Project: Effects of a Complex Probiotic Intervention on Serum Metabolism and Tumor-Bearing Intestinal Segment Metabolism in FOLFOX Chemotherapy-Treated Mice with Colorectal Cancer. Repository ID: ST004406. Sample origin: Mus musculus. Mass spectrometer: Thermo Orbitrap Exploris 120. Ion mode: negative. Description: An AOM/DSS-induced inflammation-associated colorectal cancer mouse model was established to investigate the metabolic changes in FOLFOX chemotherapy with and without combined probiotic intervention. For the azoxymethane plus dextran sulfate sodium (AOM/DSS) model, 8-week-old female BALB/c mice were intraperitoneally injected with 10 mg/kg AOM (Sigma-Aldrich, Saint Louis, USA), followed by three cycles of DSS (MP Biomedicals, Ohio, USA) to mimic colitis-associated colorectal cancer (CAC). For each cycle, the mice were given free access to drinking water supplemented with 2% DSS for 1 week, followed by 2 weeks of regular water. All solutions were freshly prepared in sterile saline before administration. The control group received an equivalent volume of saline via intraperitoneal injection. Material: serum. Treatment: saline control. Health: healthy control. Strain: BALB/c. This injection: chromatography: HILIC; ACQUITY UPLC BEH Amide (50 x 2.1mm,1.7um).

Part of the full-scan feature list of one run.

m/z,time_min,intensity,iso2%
1170.770,1.48,2.4e5,-
809.535,1.48,1.9e5,-
903.758,1.48,1.9e5,-
1064.763,1.48,1.9e5,-
929.261,1.48,1.8e5,-
981.007,1.48,1.6e5,-
837.752,1.48,1.6e5,-
782.005,1.48,1.4e5,-
106.922,1.48,1.3e5,-
1063.268,1.48,1.2e5,-
920.502,1.48,1.1e5,-
1079.261,1.48,1.0e5,-
1014.681,1.49,4.0e5,-
1034.343,1.49,3.0e5,-
1104.516,1.49,2.1e5,-
1185.019,1.49,1.7e5,-
496.295,1.49,1.3e5,-
811.537,1.49,1.3e5,-
929.671,1.49,9.6e4,-
837.565,1.51,5.2e5,-
942.511,1.51,4.7e5,-
836.505,1.51,3.9e5,-
1010.760,1.51,2.3e5,-
1012.013,1.51,2.2e5,-
1049.017,1.51,2.1e5,-
1051.679,1.51,2.0e5,-
1091.766,1.51,1.7e5,-
1103.517,1.51,1.5e5,-
869.622,1.51,1.5e5,-
1078.264,1.51,1.4e5,-
918.755,1.51,1.2e5,-
1107.511,1.51,1.2e5,-
947.339,1.51,1.2e5,-
961.677,1.51,1.1e5,-
294.178,1.51,1.0e5,-
875.001,1.51,8.4e4,-
839.581,1.52,1.6e6,-
918.506,1.52,2.9e5,-
1078.514,1.52,2.7e5,-
916.509,1.52,2.1e5,-
1064.266,1.52,1.9e5,-
1172.767,1.52,1.8e5,-
220.031,1.52,1.7e5,-
785.998,1.52,1.7e5,-
868.614,1.52,1.6e5,-
1144.268,1.52,1.5e5,-
889.509,1.52,1.5e5,-
1131.516,1.52,1.4e5,-
606.327,1.52,1.3e5,-
659.054,1.52,1.3e5,-
194.010,1.52,1.3e5,-
1090.766,1.52,1.2e5,-
1117.767,1.52,1.1e5,-
621.996,1.52,1.0e5,-
158.033,1.53,1.4e6,-
140.010,1.53,8.7e5,-
981.342,1.53,5.0e5,-
1053.010,1.53,4.3e5,-
1031.681,1.53,2.8e5,-
800.671,1.53,2.6e5,-
1031.016,1.53,2.5e5,-
1077.016,1.53,2.2e5,-
351.056,1.53,1.7e5,-
729.001,1.53,1.7e5,-
942.679,1.53,1.7e5,-
731.331,1.53,1.5e5,-
1077.268,1.53,1.2e5,-
1019.003,1.53,1.2e5,-
878.254,1.53,1.1e5,-
643.660,1.53,9.2e4,-
1014.013,1.54,3.9e5,-
982.007,1.54,3.9e5,-
1172.268,1.54,2.8e5,-
1005.686,1.54,2.6e5,-
1171.269,1.54,2.2e5,-
1159.517,1.54,2.0e5,-
1184.021,1.54,1.8e5,-
976.681,1.54,1.5e5,-
782.504,1.54,1.2e5,-
1003.671,1.54,1.1e5,-
93.511,1.54,1.0e5,-
979.344,1.55,5.6e5,-
947.504,1.55,3.3e5,-
1013.348,1.55,3.2e5,-
944.258,1.55,2.9e5,-
731.997,1.55,2.8e5,-
904.257,1.55,2.7e5,-
977.347,1.55,2.6e5,-
784.002,1.55,2.6e5,-
926.341,1.55,2.5e5,-
1146.265,1.55,1.9e5,-
836.340,1.55,1.4e5,-
1157.018,1.55,1.4e5,-
1067.261,1.55,1.3e5,-
1075.520,1.55,1.3e5,-
1090.268,1.55,1.3e5,-
839.256,1.55,1.3e5,-
944.009,1.56,1.1e6,-
1035.676,1.56,2.5e5,-
1012.260,1.56,2.5e5,-
946.254,1.56,2.4e5,-
1010.263,1.56,2.2e5,-
941.513,1.56,1.9e5,-
1158.517,1.56,1.8e5,-
891.506,1.56,1.8e5,-
1173.765,1.56,1.4e5,-
970.511,1.56,1.4e5,-
1092.761,1.56,1.3e5,-
764.669,1.56,1.2e5,-
980.676,1.57,5.7e5,-
837.504,1.57,4.4e5,-
932.257,1.57,2.7e5,-
1077.516,1.57,2.7e5,-
1050.516,1.57,2.2e5,-
1076.517,1.57,2.0e5,-
1012.684,1.57,1.9e5,-
903.258,1.57,1.7e5,-
1065.263,1.57,1.6e5,-
1030.352,1.57,1.5e5,-
1169.772,1.57,1.4e5,-
1186.018,1.57,1.4e5,-
767.332,1.57,1.4e5,-
931.006,1.57,1.3e5,-
795.635,1.57,1.2e5,-
899.554,1.57,1.2e5,-
1037.672,1.57,1.1e5,-
1025.510,1.57,1.0e5,-
211.001,1.57,9.7e4,-
943.011,1.58,6.6e5,-
1035.010,1.58,3.1e5,-
305.053,1.58,2.7e5,-
1032.348,1.58,2.5e5,-
783.503,1.58,2.2e5,-
1184.520,1.58,1.7e5,-
827.582,1.58,1.7e5,-
1160.514,1.58,1.7e5,-
876.754,1.58,9.6e4,-
1049.515,1.58,9.0e4,-
916.010,1.59,2.1e5,-
1103.018,1.59,1.9e5,-
892.005,1.59,1.8e5,-
167.033,1.59,1.5e5,-
1132.013,1.59,1.4e5,-
861.658,1.59,1.4e5,-
692.001,1.59,1.3e5,-
1174.264,1.59,1.3e5,-
818.339,1.59,1.2e5,-
108.919,1.59,1.2e5,-
588.659,1.59,1.2e5,-
1078.261,1.59,1.1e5,-
199.018,1.59,1.0e5,-
470.279,1.59,9.6e4,-
833.628,1.60,1.5e6,47
94.183,1.60,4.4e5,-
905.600,1.60,3.7e5,71
931.258,1.60,2.9e5,-
730.499,1.60,2.2e5,-
921.572,1.60,2.2e5,84
94.294,1.60,2.2e5,-
93.959,1.60,2.1e5,-
1144.767,1.60,1.7e5,-
876.667,1.60,1.5e5,-
837.630,1.60,1.4e5,-
516.657,1.60,1.2e5,-
798.658,1.60,1.2e5,-
869.673,1.60,1.1e5,-
94.070,1.60,1.1e5,-
94.405,1.60,1.0e5,-
873.651,1.60,9.8e4,-
137.024,1.60,9.6e4,-
874.665,1.62,4.8e5,-
903.588,1.62,1.7e5,-
1183.523,1.62,1.2e5,-
354.984,1.62,1.1e5,-
919.560,1.62,1.1e5,-
1094.015,1.62,8.0e4,-
944.508,1.63,8.6e5,-
160.841,1.63,2.8e5,-
162.838,1.63,2.7e5,-
815.581,1.63,2.5e5,-
785.499,1.63,1.7e5,-
1170.270,1.63,1.6e5,-
1157.519,1.63,1.6e5,-
587.993,1.63,1.3e5,-
782.005,1.63,1.2e5,-
730.665,1.63,1.2e5,-
1133.015,1.63,1.1e5,-
739.551,1.64,1.2e6,-
917.009,1.64,2.7e5,-
319.239,1.64,1.8e5,-
1091.268,1.64,1.5e5,-
660.661,1.64,1.3e5,-
1143.766,1.64,1.2e5,-
1063.266,1.65,1.3e5,-
729.001,1.65,1.2e5,-
982.340,1.65,1.0e5,-
1131.515,1.65,1.0e5,-
1145.266,1.66,1.7e5,-
838.253,1.66,1.5e5,-
892.505,1.66,1.5e5,-
